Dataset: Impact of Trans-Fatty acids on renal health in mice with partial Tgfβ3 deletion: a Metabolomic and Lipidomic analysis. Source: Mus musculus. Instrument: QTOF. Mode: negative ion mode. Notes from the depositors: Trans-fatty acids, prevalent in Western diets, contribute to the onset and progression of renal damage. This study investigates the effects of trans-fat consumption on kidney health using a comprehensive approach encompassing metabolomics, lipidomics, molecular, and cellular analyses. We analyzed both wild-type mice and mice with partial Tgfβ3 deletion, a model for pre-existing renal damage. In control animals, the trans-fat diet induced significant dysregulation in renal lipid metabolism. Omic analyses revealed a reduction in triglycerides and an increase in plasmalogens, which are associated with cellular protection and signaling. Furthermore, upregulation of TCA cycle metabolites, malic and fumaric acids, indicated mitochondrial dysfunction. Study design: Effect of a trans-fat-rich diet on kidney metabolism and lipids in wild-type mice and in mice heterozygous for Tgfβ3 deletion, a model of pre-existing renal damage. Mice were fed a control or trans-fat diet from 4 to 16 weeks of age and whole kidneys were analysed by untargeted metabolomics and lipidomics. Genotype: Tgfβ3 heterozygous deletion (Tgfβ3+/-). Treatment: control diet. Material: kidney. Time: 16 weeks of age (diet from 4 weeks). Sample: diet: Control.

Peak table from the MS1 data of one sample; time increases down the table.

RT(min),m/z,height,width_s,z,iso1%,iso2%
0.25,292.981,1.0e3,7,-,-,-
0.30,310.986,1.0e3,21,-,-,-
0.60,90.905,2.6e3,8,-,-,-
0.60,253.920,1.9e3,12,-,-,-
0.60,182.915,9.9e2,23,-,-,-
0.61,136.910,4.2e3,5,-,-,-
0.61,92.920,3.9e3,5,-,-,-
0.61,130.889,3.0e3,4,-,-,-
0.61,288.937,2.5e3,4,-,-,-
0.61,152.896,2.2e3,5,-,-,-
0.61,306.909,2.1e3,4,-,-,-
0.61,94.917,1.7e3,5,-,-,-
0.61,215.866,1.6e3,4,-,-,-
0.61,296.993,1.5e3,9,-,-,-
0.61,86.954,1.3e3,4,-,-,-
0.61,292.981,1.2e3,15,-,-,-
0.61,208.916,1.1e3,5,-,-,-
0.61,366.905,1.0e3,5,-,-,-
0.63,263.866,4.2e3,4,-,-,-
0.63,132.960,4.0e3,5,-,-,-
0.63,262.860,4.0e3,4,-,-,-
0.63,370.004,3.9e3,5,-,-,-
0.63,88.970,3.8e3,5,-,-,-
0.63,338.868,3.7e3,6,-,-,-
0.63,159.981,3.6e3,5,-,-,-
0.63,100.953,3.6e3,4,-,-,-
0.63,295.994,3.1e3,6,-,-,-
0.63,117.000,3.0e3,4,-,-,-
0.63,144.943,3.0e3,4,-,-,-
0.63,204.980,2.9e3,5,-,-,-
0.63,188.934,2.5e3,4,-,-,-
0.63,70.999,2.3e3,4,-,-,-
0.63,680.059,2.1e3,5,-,-,-
0.63,305.861,2.1e3,4,-,-,-
0.63,176.950,1.8e3,7,-,-,-
0.63,57.962,1.7e3,4,-,-,-
0.63,421.837,1.6e3,3,-,-,-
0.63,118.943,1.6e3,6,-,-,-
0.63,57.951,1.4e3,4,-,-,-
0.63,209.928,1.2e3,7,-,-,-
0.63,236.969,9.8e2,8,-,-,-
0.65,226.966,3.2e3,4,-,-,-
0.65,104.929,3.2e3,5,-,-,-
0.65,413.003,2.7e3,6,-,-,-
0.65,375.844,2.0e3,4,-,-,-
0.65,420.843,1.9e3,4,-,-,-
0.65,443.830,1.9e3,6,-,-,-
0.65,369.012,1.8e3,8,-,-,-
0.65,444.021,1.6e3,6,-,-,-
0.65,456.006,1.6e3,4,-,-,-
0.65,395.983,1.0e3,5,-,-,-
0.66,258.916,3.9e3,3,-,-,-
0.66,520.910,2.8e3,6,-,-,-
0.66,181.977,1.6e3,6,-,-,-
0.66,487.021,1.1e3,10,-,-,-
0.68,145.098,3.3e3,5,-,-,-
0.70,131.083,3.4e3,6,-,-,-
0.70,108.044,3.3e3,3,-,-,-
0.70,138.056,2.6e3,4,-,-,-
0.70,394.054,2.2e3,7,-,-,-
0.71,341.110,2.9e3,4,-,-,-
0.71,321.130,2.2e3,4,-,-,-
0.71,346.971,2.1e3,9,-,-,-
0.71,85.029,2.1e3,7,-,-,-
0.73,281.035,4.2e3,3,-,-,-
0.73,430.045,4.1e3,5,-,-,-
0.73,356.007,3.8e3,5,-,-,-
0.73,368.077,3.5e3,4,-,-,-
0.73,150.042,3.5e3,6,-,-,-
0.73,126.904,3.0e3,4,-,-,-
0.73,71.014,2.8e3,7,-,-,-
0.73,539.138,2.6e3,4,-,-,-
0.73,252.991,2.5e3,6,-,-,-
0.73,424.122,2.3e3,4,-,-,-
0.73,377.018,2.0e3,5,-,-,-
0.73,116.035,1.9e3,6,-,-,-
0.73,357.097,1.5e3,4,-,-,-
0.75,418.028,3.8e3,5,-,-,-
0.75,110.899,3.4e3,6,-,-,-
0.75,294.039,3.2e3,6,-,-,-
0.75,523.042,3.2e3,6,-,-,-
0.75,94.980,3.0e3,6,-,-,-
0.75,253.052,2.8e3,7,-,-,-
0.75,175.025,2.6e3,5,-,-,-
0.75,79.957,2.6e3,5,-,-,-
0.75,129.019,2.4e3,8,-,-,-
0.75,324.094,1.8e3,12,-,-,-
0.75,103.003,1.6e3,5,-,-,-
0.75,649.192,1.6e3,4,-,-,-
0.75,507.120,1.6e3,4,-,-,-
0.75,98.007,1.6e3,5,-,-,-
0.75,462.059,1.6e3,5,-,-,-
0.75,73.030,1.4e3,5,-,-,-
0.75,395.003,1.4e3,5,-,-,-
0.75,481.115,1.2e3,4,-,-,-
0.75,582.135,1.2e3,4,-,-,-
0.75,146.868,9.5e2,5,-,-,-
0.76,436.008,3.6e3,7,-,-,-
0.76,277.074,3.4e3,4,-,-,-
0.76,336.060,3.1e3,6,-,-,-
0.76,450.139,3.1e3,7,-,-,-
0.76,544.081,2.9e3,4,1,43,-
0.76,411.108,2.8e3,5,-,-,-
0.76,560.150,2.6e3,6,-,-,-
0.76,471.153,2.6e3,8,-,-,-
0.76,455.043,2.5e3,5,-,-,-
0.76,638.213,2.5e3,5,-,-,-
0.76,429.092,2.4e3,5,-,-,-
0.76,439.069,2.4e3,4,-,-,-
0.76,279.090,2.1e3,9,-,-,-
0.76,147.030,2.1e3,9,-,-,-
0.76,524.177,2.0e3,7,-,-,-
0.76,148.007,2.0e3,7,-,-,-
0.76,185.994,1.9e3,5,-,-,-
0.76,434.001,1.8e3,8,-,-,-
0.76,375.132,1.8e3,4,-,-,-
0.76,117.019,1.6e3,11,-,-,-
0.76,602.039,1.6e3,4,-,-,-
0.76,247.063,1.6e3,6,-,-,-
0.76,212.002,1.4e3,4,-,-,-
0.76,453.105,1.3e3,4,-,-,-
0.76,457.040,1.3e3,5,-,-,-
0.78,549.175,4.0e3,7,-,-,-
0.78,403.149,3.7e3,9,-,-,-
0.78,179.841,3.4e3,6,-,-,-
0.78,617.174,3.3e3,8,1,25,-
0.78,177.845,2.7e3,6,-,-,-
0.78,385.139,2.6e3,6,-,-,-
0.78,170.869,2.4e3,6,-,-,-
0.78,389.130,1.9e3,10,-,-,-
0.78,181.838,1.9e3,4,-,-,-
0.78,177.041,1.8e3,5,-,-,-
0.78,594.147,1.8e3,6,-,-,-
0.78,244.979,1.7e3,7,-,-,-
0.78,393.033,1.5e3,5,-,-,-
0.78,551.173,1.5e3,5,-,-,-
0.78,335.072,1.4e3,6,-,-,-
0.78,655.156,1.3e3,5,-,-,-
0.78,639.299,1.2e3,6,-,-,-
0.78,605.094,1.2e3,4,-,-,-
0.78,372.108,1.1e3,5,-,-,-
0.78,634.116,1.1e3,5,-,-,-
0.78,97.029,1.0e3,17,-,-,-
0.78,452.155,9.5e2,12,-,-,-
0.80,650.138,4.1e3,5,1,38,43
0.80,290.873,4.0e3,6,-,-,-
0.80,143.865,3.9e3,6,-,-,-
0.80,345.864,3.6e3,5,-,-,-
0.80,274.917,3.2e3,7,-,-,-
0.80,376.067,3.0e3,11,-,-,-
0.80,146.983,2.8e3,7,-,-,-
0.80,344.112,2.8e3,7,-,-,-
0.80,215.887,2.8e3,6,-,-,-
0.80,275.846,2.3e3,4,-,-,-
0.80,333.060,2.2e3,5,-,-,-
0.80,289.907,2.1e3,7,-,-,-
0.80,243.900,1.9e3,4,-,-,-
0.80,258.954,1.9e3,5,-,-,-
0.80,261.134,1.8e3,6,-,-,-
0.80,354.061,1.7e3,7,-,-,-
0.80,481.048,1.7e3,5,-,-,-
0.80,397.904,1.6e3,5,-,-,-
0.80,198.886,1.5e3,4,-,-,-
0.80,236.021,1.4e3,6,-,-,-
0.80,156.893,1.4e3,9,-,-,-
0.80,497.023,1.3e3,6,-,-,-
0.80,516.058,1.3e3,5,-,-,-
0.80,588.217,1.2e3,8,-,-,-
0.80,148.981,1.0e3,7,-,-,-
0.81,182.059,4.1e3,8,-,-,-
0.81,219.846,4.1e3,4,-,-,-
0.81,305.918,4.1e3,7,-,-,-
0.81,233.861,4.1e3,4,-,-,-
0.81,660.168,3.8e3,6,-,-,-
0.81,267.944,3.7e3,8,-,-,-
0.81,235.858,3.2e3,4,-,-,-
0.81,217.052,2.9e3,7,-,-,-
0.81,363.926,2.7e3,9,-,-,-
0.81,367.926,2.6e3,5,-,-,-
0.81,512.268,2.3e3,7,-,-,-
0.81,125.097,2.2e3,11,-,-,-
0.81,148.909,2.1e3,9,-,-,-
0.81,362.936,2.0e3,6,-,-,-
0.81,171.102,1.8e3,8,-,-,-
0.81,338.109,1.8e3,12,-,-,-
0.81,142.876,1.7e3,7,-,-,-
0.81,369.923,1.5e3,7,-,-,-
0.81,570.173,1.3e3,6,-,-,-
0.81,385.049,1.3e3,4,-,-,-
0.81,291.901,1.3e3,7,-,-,-
0.81,158.082,1.3e3,4,-,-,-
0.81,231.967,1.2e3,5,-,-,-
0.81,93.909,1.2e3,14,-,-,-
0.81,795.953,1.2e3,106,-,-,-
0.81,364.930,1.2e3,5,-,-,-
0.81,409.009,1.1e3,5,-,-,-
0.81,255.902,1.0e3,7,-,-,-
0.81,257.937,9.6e2,5,-,-,-
0.83,680.957,4.1e3,310,-,-,-
0.83,498.289,4.0e3,5,1,37,-
